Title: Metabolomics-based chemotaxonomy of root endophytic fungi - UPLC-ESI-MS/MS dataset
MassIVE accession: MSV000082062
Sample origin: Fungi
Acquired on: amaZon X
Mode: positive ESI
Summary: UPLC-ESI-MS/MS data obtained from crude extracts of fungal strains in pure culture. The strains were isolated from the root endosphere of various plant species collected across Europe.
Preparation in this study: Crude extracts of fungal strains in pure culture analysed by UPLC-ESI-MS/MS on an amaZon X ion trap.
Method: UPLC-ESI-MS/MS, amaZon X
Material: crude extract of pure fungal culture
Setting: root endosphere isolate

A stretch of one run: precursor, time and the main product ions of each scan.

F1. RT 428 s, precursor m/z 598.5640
mass=294.0887;height=25
mass=370.2013;height=46
mass=388.2500;height=307
mass=389.2183;height=123
mass=406.2134;height=999
mass=407.2079;height=279
mass=408.2230;height=38
mass=424.2573;height=146
mass=425.1969;height=40
mass=508.1921;height=35
mass=509.1801;height=23
mass=526.1936;height=116
mass=544.1893;height=40
mass=562.1804;height=161
mass=563.1576;height=42
mass=564.1578;height=21
mass=580.1346;height=454
mass=581.1637;height=97
mass=582.2220;height=39

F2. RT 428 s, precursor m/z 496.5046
mass=252.1164;height=35
mass=396.1885;height=39
mass=397.1454;height=36
mass=414.2151;height=86
mass=424.2321;height=125
mass=432.1816;height=117
mass=432.3389;height=36
mass=433.2919;height=62
mass=435.3236;height=42
mass=442.1915;height=393
mass=443.1874;height=98
mass=444.1060;height=39
mass=450.2447;height=481
mass=451.2242;height=125
mass=459.2022;height=38
mass=460.2165;height=746
mass=461.2006;height=215
mass=462.2447;height=65
mass=477.2150;height=103
mass=478.2335;height=999
mass=479.1741;height=315
mass=480.2494;height=99

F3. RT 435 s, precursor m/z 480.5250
mass=252.1102;height=30
mass=264.1000;height=25
mass=279.1088;height=24
mass=332.2320;height=21
mass=378.2061;height=55
mass=384.1185;height=20
mass=398.2122;height=57
mass=408.1844;height=33
mass=416.1673;height=41
mass=417.2359;height=21
mass=419.2780;height=29
mass=426.1809;height=82
mass=427.1959;height=26
mass=444.2238;height=427
mass=445.2356;height=143
mass=446.2053;height=28
mass=462.2452;height=999
mass=463.2342;height=250
mass=464.2032;height=26

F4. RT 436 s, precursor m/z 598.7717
mass=388.1841;height=94
mass=406.2327;height=335
mass=407.2554;height=109
mass=424.1859;height=141
mass=442.2321;height=96
mass=450.0556;height=130
mass=460.2351;height=133
mass=478.2703;height=50
mass=515.1479;height=106
mass=533.1055;height=207
mass=534.0928;height=163
mass=536.1727;height=83
mass=551.1101;height=234
mass=552.1481;height=113
mass=553.1761;height=121
mass=562.2017;height=181
mass=563.0450;height=49
mass=564.1949;height=220
mass=579.0888;height=945
mass=580.1223;height=530
mass=581.0591;height=87
mass=582.1767;height=999

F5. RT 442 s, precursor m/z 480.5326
mass=240.1932;height=23
mass=252.1468;height=23
mass=378.1667;height=32
mass=394.1785;height=48
mass=398.2463;height=32
mass=401.2303;height=46
mass=416.2631;height=51
mass=419.2412;height=41
mass=426.2336;height=88
mass=427.1797;height=29
mass=444.2280;height=487
mass=445.2320;height=151
mass=446.2659;height=26
mass=462.2153;height=999
mass=463.2450;height=292
mass=464.2696;height=49

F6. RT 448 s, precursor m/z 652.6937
mass=424.2538;height=34
mass=425.2654;height=40
mass=442.2260;height=129
mass=443.2592;height=42
mass=460.2054;height=209
mass=461.2284;height=86
mass=478.2437;height=40
mass=580.2260;height=67
mass=581.2131;height=24
mass=598.1654;height=76
mass=599.1693;height=25
mass=616.2310;height=246
mass=617.2443;height=85
mass=634.2078;height=999
mass=634.8069;height=22
mass=635.1679;height=322
mass=636.1978;height=32

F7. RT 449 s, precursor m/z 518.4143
mass=344.1137;height=41
mass=391.1561;height=86
mass=392.2173;height=37
mass=409.0955;height=86
mass=410.1573;height=79
mass=426.2567;height=708
mass=427.2280;height=176
mass=428.1938;height=60
mass=444.2384;height=390
mass=445.2188;height=101
mass=454.2737;height=201
mass=455.2112;height=66
mass=472.2160;height=68
mass=473.2119;height=50
mass=474.2799;height=39
mass=482.1926;height=800
mass=483.2041;height=245
mass=485.1850;height=108
mass=486.2094;height=50
mass=500.2003;height=999
mass=501.1931;height=424
mass=502.1706;height=49

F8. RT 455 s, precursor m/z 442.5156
mass=388.2499;height=260
mass=389.2042;height=73
mass=406.2466;height=999
mass=407.2376;height=305
mass=408.1873;height=45
mass=424.2245;height=966
mass=425.2000;height=238
mass=426.2624;height=28

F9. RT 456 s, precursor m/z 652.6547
mass=424.2240;height=54
mass=442.2325;height=218
mass=443.2224;height=59
mass=460.2097;height=304
mass=461.2548;height=117
mass=462.2440;height=71
mass=478.2000;height=209
mass=479.1879;height=45
mass=496.3661;height=31
mass=580.2432;height=85
mass=581.1503;height=38
mass=598.2241;height=97
mass=600.1949;height=34
mass=616.1919;height=201
mass=617.1857;height=167
mass=618.1682;height=49
mass=633.1721;height=39
mass=633.4911;height=34
mass=634.2047;height=999
mass=635.1672;height=356
mass=636.0539;height=39
mass=636.2859;height=46

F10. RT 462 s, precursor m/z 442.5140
mass=278.1705;height=36
mass=281.0983;height=23
mass=294.1490;height=21
mass=296.0764;height=35
mass=327.2086;height=23
mass=387.2837;height=38
mass=388.1916;height=195
mass=389.2682;height=76
mass=405.3030;height=115
mass=406.2370;height=868
mass=407.1814;height=209
mass=423.2956;height=230
mass=424.2372;height=999
mass=425.2182;height=257
mass=426.2273;height=57

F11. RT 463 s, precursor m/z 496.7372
mass=296.1110;height=22
mass=398.2230;height=57
mass=400.2124;height=20
mass=408.2220;height=36
mass=414.2060;height=30
mass=416.2433;height=21
mass=426.2409;height=135
mass=432.2893;height=33
mass=442.2056;height=75
mass=443.2889;height=24
mass=444.2324;height=675
mass=450.2852;height=77
mass=451.1796;height=30
mass=459.1195;height=21
mass=460.2059;height=158
mass=461.2635;height=48
mass=462.2332;height=999
mass=477.1801;height=52
mass=478.2168;height=287
mass=479.1809;height=105
mass=480.2231;height=422

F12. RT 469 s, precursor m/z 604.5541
mass=522.2117;height=38
mass=523.2169;height=30
mass=540.2299;height=41
mass=541.1518;height=21
mass=542.2632;height=28
mass=560.2250;height=28
mass=568.1760;height=124
mass=569.1753;height=79
mass=586.2075;height=999
mass=587.1858;height=364
mass=588.1804;height=67
